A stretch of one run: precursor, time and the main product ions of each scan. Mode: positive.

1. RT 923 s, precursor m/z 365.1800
69.0691 / 0.129;
219.0646 / 1.000;
220.0704 / 0.167;
221.0750 / 0.045;
237.0771 / 0.250

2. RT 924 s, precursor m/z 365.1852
69.0694 / 0.110;
219.0656 / 1.000;
220.0675 / 0.193;
237.0774 / 0.207;
238.0779 / 0.060

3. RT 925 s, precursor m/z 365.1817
69.0694 / 0.118;
179.0326 / 0.045;
219.0650 / 1.000;
220.0698 / 0.121;
237.0757 / 0.215;
238.0806 / 0.049

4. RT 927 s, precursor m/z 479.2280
95.0858 / 0.187;
105.0698 / 1.000;
109.1008 / 0.425;
207.0689 / 0.575;
215.0710 / 0.196;
233.0841 / 0.224;
255.1028 / 0.296;
311.1648 / 0.622;
313.1786 / 0.263;
329.1728 / 0.381

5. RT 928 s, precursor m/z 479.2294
105.0700 / 1.000;
109.1015 / 0.494;
207.0644 / 0.523;
233.0811 / 0.308;
235.0948 / 0.276;
255.1050 / 0.431;
273.1137 / 0.266;
311.1663 / 0.885;
312.1698 / 0.226;
329.1774 / 0.516

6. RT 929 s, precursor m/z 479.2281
95.0863 / 0.164;
105.0696 / 1.000;
109.1007 / 0.377;
189.0551 / 0.160;
207.0653 / 0.540;
233.0800 / 0.215;
255.1015 / 0.374;
311.1645 / 0.711;
312.1705 / 0.165;
329.1753 / 0.342

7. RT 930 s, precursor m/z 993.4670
109.1003 / 0.099;
207.0680 / 0.157;
235.1041 / 0.051;
273.1164 / 0.064;
329.1766 / 1.000;
330.1723 / 0.217;
347.1830 / 0.125;
348.1919 / 0.057;
479.2435 / 0.319;
480.2454 / 0.125

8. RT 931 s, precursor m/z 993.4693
109.1008 / 0.075;
207.0676 / 0.143;
235.0961 / 0.046;
273.1091 / 0.092;
329.1757 / 1.000;
330.1795 / 0.217;
347.1874 / 0.111;
348.1915 / 0.055;
479.2456 / 0.376;
480.2407 / 0.137

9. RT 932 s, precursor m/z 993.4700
109.1020 / 0.066;
207.0667 / 0.163;
235.0940 / 0.084;
273.1130 / 0.116;
329.1731 / 1.000;
330.1782 / 0.210;
347.1871 / 0.170;
348.1905 / 0.048;
479.2417 / 0.457;
480.2465 / 0.175

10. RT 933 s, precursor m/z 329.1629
95.0845 / 0.167;
109.1007 / 0.305;
189.0553 / 0.259;
203.0711 / 0.241;
227.1020 / 0.255;
229.1236 / 0.131;
243.0960 / 0.145;
255.1028 / 1.000;
256.1029 / 0.198;
311.1663 / 0.587

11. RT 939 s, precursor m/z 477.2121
105.0697 / 0.369;
109.1003 / 0.165;
131.0488 / 1.000;
132.0512 / 0.147;
207.0623 / 0.410;
217.0899 / 0.128;
235.1023 / 0.128;
255.0984 / 0.249;
311.1670 / 0.463;
329.1725 / 0.197

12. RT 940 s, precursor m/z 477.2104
95.0863 / 0.078;
103.0545 / 0.117;
105.0695 / 0.077;
109.1006 / 0.141;
131.0490 / 1.000;
132.0529 / 0.119;
207.0636 / 0.229;
255.1034 / 0.093;
311.1632 / 0.316;
329.1745 / 0.121

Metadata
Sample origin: Eremophila decipiens
Acquired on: micrOTOF-Q II
Sample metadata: material: leaf extract; setting: eremean; phylogenetic clade: h14
Dataset: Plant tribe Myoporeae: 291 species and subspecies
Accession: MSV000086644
